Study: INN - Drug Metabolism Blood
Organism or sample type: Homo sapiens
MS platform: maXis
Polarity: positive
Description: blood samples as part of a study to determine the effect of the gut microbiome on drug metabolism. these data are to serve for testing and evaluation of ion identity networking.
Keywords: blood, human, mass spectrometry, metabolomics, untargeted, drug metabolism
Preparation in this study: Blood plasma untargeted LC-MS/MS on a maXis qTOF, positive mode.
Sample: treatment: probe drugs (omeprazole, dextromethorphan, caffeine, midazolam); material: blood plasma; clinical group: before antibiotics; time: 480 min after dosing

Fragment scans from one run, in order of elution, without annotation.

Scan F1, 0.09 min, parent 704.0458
[83.0210,6],
[389.9517,3],
[517.8576,3],
[519.2153,3],
[529.8026,4],
[618.7633,3],
[644.0102,100],
[645.0134,13],
[660.8417,3]

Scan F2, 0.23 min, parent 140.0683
[79.0743,2],
[80.9479,35],
[82.9440,11],
[96.0769,10],
[140.0679,100]

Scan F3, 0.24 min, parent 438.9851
[80.9490,30],
[82.9445,14],
[164.9306,7],
[196.8622,16],
[198.8592,18],
[207.0168,20],
[222.8872,9],
[256.8149,5],
[258.8164,9],
[261.0155,7],
[314.7800,6],
[337.0566,6],
[381.0191,23],
[382.0185,7],
[398.9887,6],
[403.0068,100],
[404.0103,12],
[438.9814,16]

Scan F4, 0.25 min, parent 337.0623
[132.0019,2],
[138.0562,2],
[162.0506,1],
[175.0450,2],
[178.0091,1],
[189.0587,1],
[203.0765,5],
[204.0249,11],
[205.0270,1],
[221.0505,1],
[221.0890,2],
[233.0534,2],
[235.0639,2],
[247.0673,3],
[261.0460,2],
[279.0573,9],
[293.0741,2],
[337.0623,100]

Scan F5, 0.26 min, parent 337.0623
[132.0011,2],
[138.0511,3],
[146.0193,3],
[160.0298,1],
[162.0506,1],
[175.0453,2],
[178.0093,2],
[203.0788,3],
[204.0242,14],
[205.0295,1],
[217.0532,1],
[221.0869,2],
[233.0480,3],
[247.0637,2],
[279.0549,8],
[280.0617,2],
[317.0582,1],
[337.0630,100]

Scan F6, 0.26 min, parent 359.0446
[132.0046,3],
[175.0435,5],
[199.9972,7],
[204.0246,8],
[226.0151,2],
[227.9425,3],
[243.0296,4],
[255.0375,3],
[258.9773,2],
[269.0502,18],
[270.9216,3],
[298.8789,3],
[301.0304,9],
[313.0433,4],
[315.0588,4],
[316.0617,2],
[357.0145,3],
[359.0448,100]

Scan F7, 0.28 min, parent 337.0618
[132.0029,8],
[138.0559,2],
[161.0386,2],
[175.0538,6],
[203.0772,5],
[204.0011,3],
[204.0217,8],
[235.0671,5],
[239.0697,2],
[247.0654,4],
[253.2422,2],
[261.0436,2],
[279.0549,17],
[280.0652,2],
[293.1096,2],
[299.0379,2],
[317.0538,5],
[337.0625,100]

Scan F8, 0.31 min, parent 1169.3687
[160.0596,4],
[293.0985,100],
[294.1015,14],
[295.1033,2],
[585.1895,16],
[586.1900,3],
[877.2813,3],
[878.2750,1]

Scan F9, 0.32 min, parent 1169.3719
[160.0606,3],
[293.0984,100],
[294.1009,11],
[295.1046,2],
[315.0846,2],
[585.1872,20],
[586.1898,3],
[877.2811,3],
[878.2781,1]

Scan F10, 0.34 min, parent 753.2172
[131.0158,1],
[132.0670,2],
[160.0594,10],
[247.0914,1],
[293.0990,100],
[294.1014,18],
[622.0313,6],
[623.0301,1]

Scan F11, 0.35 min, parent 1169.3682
[160.0609,3],
[293.0984,100],
[294.1014,10],
[295.1022,2],
[585.1876,19],
[586.1879,5],
[587.1925,1],
[877.2811,5],
[878.2888,1]

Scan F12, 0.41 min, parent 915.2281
[225.0528,4],
[243.0693,3],
[269.0486,3],
[287.0556,8],
[293.1002,4],
[315.0809,4],
[331.0465,69],
[332.0489,9],
[333.0687,3],
[337.0611,4],
[349.0609,5],
[623.1353,100],
[624.1415,30],
[625.1447,6],
[626.1266,3],
[626.1848,3],
[627.1269,4],
[629.1724,2]

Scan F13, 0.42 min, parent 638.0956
[132.0648,4],
[160.0221,4],
[160.0596,35],
[162.0631,3],
[287.0601,3],
[292.9819,3],
[293.0561,3],
[293.0975,100],
[293.8081,3],
[294.1001,16],
[294.1598,2],
[296.9140,2],
[300.2835,4],
[315.0855,4],
[346.0247,4],
[349.0186,7]

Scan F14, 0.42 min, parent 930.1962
[160.0638,6],
[205.1279,3],
[213.8540,2],
[292.1999,2],
[293.0994,100],
[294.0976,11],
[295.0994,5],
[315.0931,3],
[342.0077,1],
[351.0148,3],
[634.1028,2],
[635.1439,2],
[636.1170,2],
[638.0974,18],
[639.0526,1],
[639.1136,5],
[640.0969,3],
[728.9604,2]

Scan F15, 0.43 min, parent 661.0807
[269.9415,7],
[281.0084,8],
[308.9770,7],
[314.9824,9],
[315.0819,100],
[316.0960,10],
[331.0493,9],
[349.0574,7],
[368.0037,10],
[406.0947,6],
[438.0378,7],
[468.1050,6],
[527.0384,13],
[528.0516,18],
[546.0526,7],
[599.0865,7],
[622.0463,8],
[661.0883,63]

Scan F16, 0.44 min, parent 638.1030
[123.9883,2],
[160.0576,29],
[288.1205,4],
[293.0973,100],
[294.1000,17],
[295.1109,3],
[305.0303,7],
[315.0669,3],
[331.0390,2],
[349.0205,4]

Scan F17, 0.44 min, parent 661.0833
[104.8800,8],
[183.0491,10],
[255.0015,7],
[269.9669,9],
[285.0445,5],
[293.0945,10],
[315.0802,100],
[316.0803,18],
[317.0801,5],
[474.0365,6],
[484.0883,9],
[520.0533,4],
[528.0342,10],
[529.0553,5],
[589.0416,8],
[614.0246,7],
[659.3308,5],
[661.0845,46]

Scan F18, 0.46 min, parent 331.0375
[84.9630,24],
[169.0692,22],
[179.0463,16],
[181.0623,27],
[199.0785,19],
[211.0398,32],
[214.0707,22],
[225.0557,50],
[243.0637,58],
[251.0329,34],
[257.0455,24],
[261.0700,26],
[269.0450,18],
[287.0587,100],
[288.0619,23],
[289.0390,17],
[305.0684,74],
[306.0706,24]

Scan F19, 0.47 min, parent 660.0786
[265.0431,12],
[315.0795,100],
[316.0879,31],
[317.0850,12],
[369.0085,15],
[388.0040,9],
[407.0222,6],
[465.0068,8],
[469.0408,5],
[515.0329,11],
[527.0606,9],
[527.1460,9],
[530.0494,6]

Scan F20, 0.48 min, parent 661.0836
[293.0829,4],
[315.0802,100],
[316.0842,18],
[317.0873,5],
[318.2739,3],
[368.9949,6],
[383.0159,3],
[474.0328,5],
[488.0656,5],
[502.0389,5],
[528.0576,3],
[572.0990,5],
[602.1013,5],
[603.0657,3],
[622.0170,4],
[658.0028,6],
[661.0897,57]

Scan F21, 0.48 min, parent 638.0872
[132.0660,6],
[160.0608,26],
[161.0616,3],
[247.0845,3],
[248.0915,3],
[279.1031,2],
[293.0988,100],
[294.1041,38],
[346.0242,3],
[347.0218,6]

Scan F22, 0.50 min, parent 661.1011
[315.0804,100],
[316.0842,17],
[317.0875,4],
[318.0878,5],
[324.9973,9],
[331.9572,8],
[335.3123,5],
[337.0587,8],
[343.7899,6],
[394.0587,8],
[426.0397,6],
[456.0288,5],
[490.0215,5],
[528.0380,5],
[613.2020,6],
[614.0226,8],
[622.0311,13]

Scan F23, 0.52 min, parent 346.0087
[107.9512,7],
[112.0980,9],
[115.9837,6],
[141.0022,8],
[143.9745,6],
[153.1029,6],
[158.9959,6],
[159.0168,11],
[172.0289,6],
[174.0108,8],
[201.9732,6],
[212.0270,9],
[230.0009,13],
[269.0872,6],
[301.9633,6],
[302.0195,100],
[330.2701,6],
[346.0122,36]

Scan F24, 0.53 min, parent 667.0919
[225.0576,5],
[226.0644,6],
[252.9290,7],
[257.9172,6],
[293.0995,7],
[315.0813,13],
[331.0404,9],
[373.0094,4],
[375.0089,14],
[477.9953,4],
[533.9333,4],
[539.9900,5],
[558.0257,5],
[622.0349,100],
[623.0341,23],
[625.0433,7],
[665.0495,5],
[667.1010,9]

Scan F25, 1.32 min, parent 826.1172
[188.0699,20],
[205.0989,30],
[206.1028,5],
[227.0795,4],
[289.9496,5],
[329.9539,5],
[393.9655,4],
[413.9806,4],
[518.7400,4],
[603.0391,4],
[622.0269,100],
[623.0347,22],
[630.9971,5],
[638.8393,4],
[641.0120,5],
[674.8447,5],
[690.1697,5],
[782.5272,4]

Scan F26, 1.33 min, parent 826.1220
[80.9480,4],
[118.0652,7],
[188.0712,19],
[189.0724,5],
[205.0988,53],
[224.9140,4],
[415.9719,4],
[457.0317,5],
[541.8626,5],
[558.0030,5],
[621.7133,5],
[622.0307,100],
[622.8667,4],
[623.0307,25],
[626.4241,4],
[688.9296,4],
[718.3132,6],
[733.9388,4]

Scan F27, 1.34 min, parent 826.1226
[181.8611,5],
[188.0715,21],
[189.0782,9],
[204.0659,7],
[205.0987,40],
[206.1062,5],
[475.9953,4],
[504.9257,3],
[506.8834,3],
[540.0063,3],
[565.8152,5],
[620.3514,5],
[622.0294,100],
[623.0197,5],
[624.0546,5],
[747.7860,3],
[769.9368,4],
[783.9868,3]

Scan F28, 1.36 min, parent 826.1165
[144.0830,4],
[159.0623,4],
[188.0716,15],
[205.0973,17],
[206.1051,13],
[209.0927,4],
[249.0666,3],
[268.9906,5],
[288.9331,3],
[329.9673,3],
[491.0958,4],
[510.3342,3],
[552.8201,3],
[617.0980,4],
[622.0310,100],
[623.0341,36],
[689.0612,4],
[743.0928,4]

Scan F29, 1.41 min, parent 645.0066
[83.0213,16],
[205.0981,19],
[424.8694,23],
[428.9355,20],
[442.7643,23],
[546.8749,12],
[571.8314,23],
[599.0283,16],
[618.7795,20],
[645.0082,100]

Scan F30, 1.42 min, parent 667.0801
[83.0218,9],
[166.9570,6],
[205.0455,8],
[218.9884,6],
[270.9919,9],
[289.9420,8],
[336.8895,11],
[431.9928,8],
[463.0652,6],
[481.1096,9],
[558.0112,9],
[574.7467,6],
[589.0118,4],
[621.8001,6],
[621.8660,8],
[622.0349,100],
[623.0277,20],
[624.0432,5]

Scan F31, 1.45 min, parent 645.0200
[80.9472,32],
[161.0175,42],
[316.8696,30],
[455.0963,32],
[560.9392,29],
[569.2189,25],
[645.0151,100]

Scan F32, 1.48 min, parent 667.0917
[135.0051,7],
[336.9532,5],
[421.4381,5],
[433.9878,4],
[473.9681,12],
[474.7923,5],
[475.9846,5],
[507.0273,7],
[537.0174,5],
[591.7311,8],
[604.9574,7],
[608.8981,4],
[621.3550,9],
[622.0296,100],
[623.0253,16],
[644.0107,6],
[647.8293,5]

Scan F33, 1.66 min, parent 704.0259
[235.1330,3],
[460.0332,5],
[505.1148,4],
[519.9904,4],
[559.9009,5],
[579.9533,4],
[586.7064,3],
[593.8190,3],
[608.8182,5],
[617.5703,3],
[617.9452,4],
[644.0135,100],
[644.0916,10],
[645.0236,17],
[646.0063,5]

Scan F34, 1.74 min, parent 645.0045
[252.8757,18],
[386.9822,24],
[402.9577,41],
[496.9078,20],
[525.9702,25],
[528.9567,32],
[542.8394,22],
[645.0096,100]

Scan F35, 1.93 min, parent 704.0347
[288.9380,8],
[425.0768,7],
[426.8529,7],
[430.7008,4],
[537.0848,5],
[556.8915,4],
[571.6738,6],
[599.1539,4],
[618.3068,8],
[619.0903,5],
[640.9770,4],
[643.7985,4],
[644.0154,100],
[644.1391,7],
[645.0167,28],
[655.9644,8],
[658.9446,7]

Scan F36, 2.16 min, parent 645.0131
[83.0185,57],
[276.9283,59],
[310.9209,41],
[375.9116,57],
[446.9222,33],
[449.9104,57],
[453.8117,29],
[458.8935,48],
[488.8262,51],
[497.9742,29],
[507.0941,39],
[558.1057,39],
[587.3322,43],
[645.0193,100]

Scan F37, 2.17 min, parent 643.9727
[209.0760,100],
[304.8933,47],
[411.1959,77],
[463.9595,97],
[476.8413,59],
[478.9129,88],
[518.8199,65],
[583.8400,91],
[642.1581,53]

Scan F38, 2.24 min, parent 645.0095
[232.9765,28],
[272.8705,35],
[277.1488,31],
[287.9780,23],
[329.8077,15],
[355.9944,18],
[356.9357,18],
[434.8253,26],
[498.8797,25],
[514.8235,23],
[517.6839,29],
[553.9136,16],
[645.0173,100]

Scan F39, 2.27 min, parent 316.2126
[102.0916,22],
[123.1210,3],
[124.1196,3],
[125.0319,4],
[129.1017,3],
[149.0564,4],
[169.9999,2],
[179.0313,3],
[184.1660,3],
[228.8711,3],
[231.9972,2],
[255.1554,2],
[257.9516,2],
[259.1206,3],
[275.0244,4],
[286.1247,4],
[292.8705,2],
[316.2134,100]

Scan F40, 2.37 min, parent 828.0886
[161.1518,21],
[180.1143,24],
[218.0851,22],
[243.1379,21],
[369.1963,21],
[481.8758,23],
[545.8013,21],
[662.3562,31],
[667.7100,22],
[700.2656,23],
[724.1774,33],
[769.1540,26],
[770.6101,24],
[773.6538,29],
[795.3851,21],
[810.7057,23],
[811.3602,24],
[828.0886,100]

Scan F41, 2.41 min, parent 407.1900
[129.1028,4],
[134.9985,5],
[177.0414,5],
[199.8967,7],
[232.1118,5],
[252.9407,5],
[313.9992,4],
[330.9925,8],
[349.1854,17],
[351.1897,5],
[386.2036,4],
[405.2746,7],
[407.1861,100]

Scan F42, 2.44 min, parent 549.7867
[110.0707,22],
[117.0585,6],
[159.0904,9],
[187.0725,6],
[195.0832,7],
[271.0386,7],
[279.1277,5],
[288.1349,4],
[296.1470,8],
[324.1457,17],
[339.9690,6],
[445.3703,5],
[448.8572,4],
[465.2476,5],
[471.1265,5],
[472.9489,5],
[491.4811,5],
[549.7874,100]

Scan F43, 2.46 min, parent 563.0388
[156.0072,5],
[234.1203,5],
[271.0310,14],
[272.9376,4],
[289.9355,6],
[291.9242,3],
[293.0140,100],
[294.0125,22],
[294.8743,5],
[295.0144,14],
[295.1974,3],
[334.0461,3],
[386.9463,5],
[423.9503,5],
[428.9930,3],
[460.0482,3],
[460.9261,4],
[521.0734,4]

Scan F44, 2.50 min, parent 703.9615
[121.0307,13],
[126.0618,13],
[139.0558,11],
[167.0343,14],
[173.1250,17],
[198.0516,11],
[202.0203,14],
[204.0815,27],
[238.0834,11],
[292.1015,16],
[368.1727,11],
[389.4441,16],
[462.8181,10],
[532.8684,12],
[546.8854,11],
[629.4310,13],
[644.0131,100],
[697.9647,14]

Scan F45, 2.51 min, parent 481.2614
[86.0950,7],
[113.0625,7],
[128.9528,7],
[169.0271,4],
[277.1997,7],
[324.0067,6],
[328.2131,4],
[328.9156,4],
[362.0612,7],
[363.0068,4],
[390.4170,5],
[417.8427,9],
[455.3664,5],
[476.9450,9],
[481.2612,100]

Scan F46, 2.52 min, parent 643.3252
[197.1276,56],
[233.0933,83],
[312.0185,75],
[386.9743,92],
[398.9402,67],
[475.0829,94],
[488.8142,69],
[500.9246,58],
[504.8411,67],
[505.9366,44],
[513.2735,100],
[513.7889,97],
[530.7704,86],
[531.8327,61],
[581.9255,61],
[643.3259,86]

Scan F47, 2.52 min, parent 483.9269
[86.0932,40],
[130.0752,17],
[132.1030,15],
[133.1060,13],
[166.0649,11],
[216.9760,11],
[265.0248,11],
[284.1661,13],
[298.9943,11],
[343.9996,12],
[361.0131,13],
[387.2048,11],
[391.0873,11],
[432.3055,15],
[440.2471,13],
[440.8944,12],
[481.2617,100],
[482.2646,33]

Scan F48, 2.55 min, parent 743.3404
[240.1351,12],
[382.1800,13],
[420.2433,11],
[455.7689,10],
[484.5598,10],
[497.2127,13],
[557.6817,11],
[566.8850,11],
[642.3400,11],
[644.0051,13],
[669.8593,11],
[680.8558,12],
[681.3433,12],
[694.8588,11],
[730.9007,11],
[731.9962,11],
[737.6591,20],
[743.3410,100]

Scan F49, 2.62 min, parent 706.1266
[201.1348,10],
[254.9160,10],
[367.2042,12],
[414.9804,10],
[420.7309,10],
[455.7580,18],
[456.2629,13],
[519.7805,18],
[522.7823,14],
[567.9842,13],
[572.7935,11],
[613.9938,10],
[644.0090,100],
[645.0203,31],
[657.1088,11],
[691.6317,10],
[704.3915,36],
[706.1163,10]

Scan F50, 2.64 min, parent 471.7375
[86.0947,89],
[87.1004,22],
[132.1010,100],
[165.0823,13],
[173.1321,29],
[195.0893,19],
[208.8236,13],
[216.0986,23],
[245.1889,35],
[296.1549,32],
[297.1513,17],
[318.3450,13],
[324.1415,27],
[325.1452,16],
[350.1581,19],
[365.1621,16],
[397.1898,43],
[463.2358,16]

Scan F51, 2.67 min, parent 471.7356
[86.0966,85],
[110.0562,32],
[132.1010,100],
[175.0340,20],
[176.8961,19],
[267.0281,23],
[279.1406,17],
[280.0808,20],
[284.0360,22],
[296.1486,20],
[306.9525,19],
[316.1288,17],
[349.6506,25],
[358.1263,22],
[369.1021,19],
[382.8819,17],
[405.4984,19],
[470.1349,27]

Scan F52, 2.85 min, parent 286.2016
[85.0268,60],
[144.1029,40],
[183.9360,23],
[188.9164,35],
[210.9945,35],
[219.0677,19],
[227.1100,19],
[227.1316,100],
[229.0053,15],
[229.0708,18],
[245.0727,18],
[255.9857,17],
[284.2987,24]

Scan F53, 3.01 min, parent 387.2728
[178.1209,12],
[205.1328,100],
[206.1353,14],
[207.0809,8],
[207.1425,9],
[210.9872,6],
[248.9651,8],
[251.1032,5],
[303.9330,5],
[306.8070,5],
[322.8728,10],
[351.0376,7],
[367.0138,4],
[370.2023,6],
[382.0231,10],
[385.2355,5]

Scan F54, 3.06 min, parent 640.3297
[147.0632,14],
[232.9409,16],
[247.1738,18],
[325.2525,13],
[343.2675,19],
[353.2529,16],
[410.1478,21],
[415.9670,15],
[436.7886,20],
[456.9591,14],
[457.9759,16],
[464.3036,100],
[464.3607,17],
[465.2739,24],
[488.8072,14],
[504.5160,19],
[528.2064,15],
[569.1720,16]

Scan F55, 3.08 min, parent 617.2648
[269.9330,23],
[291.1347,19],
[292.9322,17],
[311.9515,23],
[315.1344,43],
[329.9612,31],
[331.9475,26],
[373.9827,20],
[393.9651,19],
[455.9868,30],
[475.9909,23],
[477.9973,24],
[540.0072,96],
[556.2540,36],
[558.0175,22],
[582.2333,36],
[597.2406,27],
[600.2302,100]

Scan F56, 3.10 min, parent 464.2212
[90.9751,4],
[178.0829,3],
[180.0775,3],
[260.0504,7],
[271.1068,4],
[288.1611,15],
[297.1224,46],
[341.7451,3],
[355.1447,4],
[366.8208,3],
[367.8511,4],
[399.0699,3],
[421.9825,3],
[429.2320,3],
[446.2094,3],
[447.2500,7],
[449.1649,3],
[464.2193,100]

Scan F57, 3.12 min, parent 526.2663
[103.0924,11],
[175.0377,13],
[176.1077,10],
[211.1512,12],
[261.0599,9],
[281.9092,10],
[292.9740,15],
[336.9543,10],
[349.4137,19],
[350.2346,100],
[377.2432,9],
[394.7878,10],
[417.1725,10],
[426.9716,12],
[444.4752,10],
[445.1273,11],
[453.1910,12],
[486.2468,10]

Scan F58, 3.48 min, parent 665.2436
[188.0680,14],
[205.0984,14],
[233.0916,13],
[315.1012,39],
[315.1325,39],
[316.1398,14],
[326.1201,13],
[333.1122,51],
[443.1534,23],
[498.9916,13],
[511.1960,77],
[512.1947,44],
[528.1917,20],
[529.1115,11],
[529.2049,100],
[530.2152,24],
[647.2408,15],
[648.2226,12]

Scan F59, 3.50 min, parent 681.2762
[152.0731,4],
[285.1234,6],
[299.1395,100],
[300.1436,22],
[352.1074,4],
[370.1422,5],
[429.1666,82],
[430.1710,25],
[430.2075,5],
[446.1731,4],
[482.1792,5],
[530.2119,9],
[532.2109,5],
[631.2440,5],
[632.2314,4],
[649.3470,6],
[650.2360,9],
[681.2667,6]

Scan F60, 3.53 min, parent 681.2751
[152.0746,8],
[157.1322,5],
[245.0647,6],
[299.1386,85],
[300.1349,7],
[333.1085,7],
[368.9663,5],
[411.1494,8],
[427.1486,9],
[429.1668,100],
[430.1660,21],
[482.7637,5],
[503.1939,4],
[529.2017,5],
[647.2374,5],
[649.2594,10],
[651.4175,5],
[681.2816,6]

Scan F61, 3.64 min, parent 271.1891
[148.1187,4],
[157.1738,4],
[164.0716,3],
[195.1398,6],
[197.1223,2],
[246.7472,4],
[256.1648,3],
[256.2693,3],
[271.1897,100]

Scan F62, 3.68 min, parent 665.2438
[188.0706,27],
[205.0972,19],
[233.0924,31],
[315.0981,37],
[315.1360,100],
[316.1001,16],
[316.1385,15],
[333.1082,52],
[334.1191,16],
[425.1396,17],
[465.1882,15],
[494.2184,19],
[507.4856,14],
[511.1957,30],
[529.2223,46],
[588.2219,36],
[605.2200,15],
[663.2198,15]

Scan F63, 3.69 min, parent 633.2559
[207.1093,5],
[255.1151,6],
[255.1507,4],
[283.1070,7],
[287.1432,5],
[299.1021,5],
[299.1374,67],
[300.1500,11],
[301.1295,5],
[307.1353,5],
[326.1211,5],
[327.1261,6],
[335.1207,5],
[427.1494,10],
[429.1639,16],
[430.1704,5],
[515.2260,6],
[633.2582,100]

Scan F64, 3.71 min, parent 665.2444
[234.0939,23],
[315.0989,52],
[315.1360,100],
[316.1055,17],
[333.1098,80],
[400.1261,16],
[511.1946,28],
[528.2098,20],
[529.2061,56],
[530.2126,16],
[531.2150,18],
[565.7481,17],
[578.1288,17],
[587.2144,71],
[605.2365,15],
[622.1982,15],
[627.2261,21],
[629.2116,24]

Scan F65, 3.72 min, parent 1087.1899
[120.0805,22],
[136.0755,27],
[147.0762,30],
[248.1243,34],
[249.1305,9],
[287.1364,11],
[288.1558,11],
[311.1332,10],
[398.2028,23],
[416.2157,100],
[417.2174,23],
[440.2056,8],
[645.3209,12],
[646.3384,11],
[702.3405,23],
[815.4113,15],
[1043.5181,8],
[1084.4685,9]

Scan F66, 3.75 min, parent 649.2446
[182.1099,9],
[205.1260,10],
[264.9593,12],
[284.1614,10],
[299.1391,45],
[300.1410,26],
[329.0840,12],
[428.1619,33],
[455.0099,15],
[486.9361,11],
[525.1939,9],
[529.1934,9],
[530.1981,11],
[542.7919,14],
[559.1360,9],
[571.0549,9],
[632.1846,13],
[649.2505,100]

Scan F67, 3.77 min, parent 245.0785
[124.0850,32],
[135.0554,6],
[161.9812,5],
[162.9029,8],
[188.9078,10],
[238.8923,7],
[245.0788,100]

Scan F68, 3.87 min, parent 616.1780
[142.9400,2],
[283.2460,1],
[287.1460,2],
[337.2391,1],
[497.1622,1],
[497.3297,1],
[498.1511,5],
[499.1518,5],
[504.4203,1],
[555.1715,2],
[557.1620,22],
[558.1693,4],
[558.7083,1],
[559.1680,2],
[594.1446,1],
[599.2519,2],
[614.1793,8],
[616.1773,100]

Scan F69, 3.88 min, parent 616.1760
[229.9261,1],
[286.1273,1],
[332.9358,1],
[496.1447,1],
[498.1499,5],
[499.1544,2],
[555.1612,1],
[556.1710,1],
[557.1647,13],
[558.1661,5],
[559.1678,2],
[614.1811,6],
[616.1767,100]

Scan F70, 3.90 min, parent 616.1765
[497.1422,1],
[498.1482,7],
[499.1511,2],
[500.1475,1],
[555.1591,1],
[556.1702,1],
[557.1633,16],
[558.1621,6],
[559.1652,2],
[614.1829,6],
[616.1772,100]

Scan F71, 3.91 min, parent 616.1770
[496.1578,1],
[497.1385,1],
[498.1485,8],
[499.1536,1],
[500.1525,1],
[555.1711,1],
[557.1625,13],
[558.1674,5],
[559.1696,1],
[614.1783,7],
[616.1768,100]

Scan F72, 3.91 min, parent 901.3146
[536.2887,2],
[557.1599,11],
[558.1635,4],
[614.1777,6],
[616.0767,2],
[616.1752,100],
[617.1786,40],
[618.1896,8],
[619.1722,2],
[661.3310,2],
[707.4049,3],
[798.7609,2],
[853.7282,2],
[854.8893,3],
[857.5889,4],
[882.6197,4],
[884.0884,2],
[893.6784,2]

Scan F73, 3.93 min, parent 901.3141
[115.1137,5],
[159.0953,8],
[203.0613,5],
[350.2233,6],
[471.2631,5],
[557.1590,8],
[567.8206,5],
[614.1641,8],
[614.6417,5],
[615.1766,14],
[616.1804,100],
[617.1797,29],
[618.1964,8],
[634.1834,6],
[753.7474,5],
[793.0765,5],
[842.8668,6],
[864.9064,11]

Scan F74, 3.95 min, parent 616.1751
[176.9738,1],
[254.9296,1],
[466.4020,1],
[483.1292,1],
[497.1472,1],
[498.1460,5],
[499.1460,1],
[500.1558,1],
[555.1768,1],
[557.1666,11],
[558.1656,5],
[559.1697,1],
[569.0052,1],
[572.1493,1],
[587.5386,1],
[600.1375,1],
[614.1791,9],
[616.1772,100]
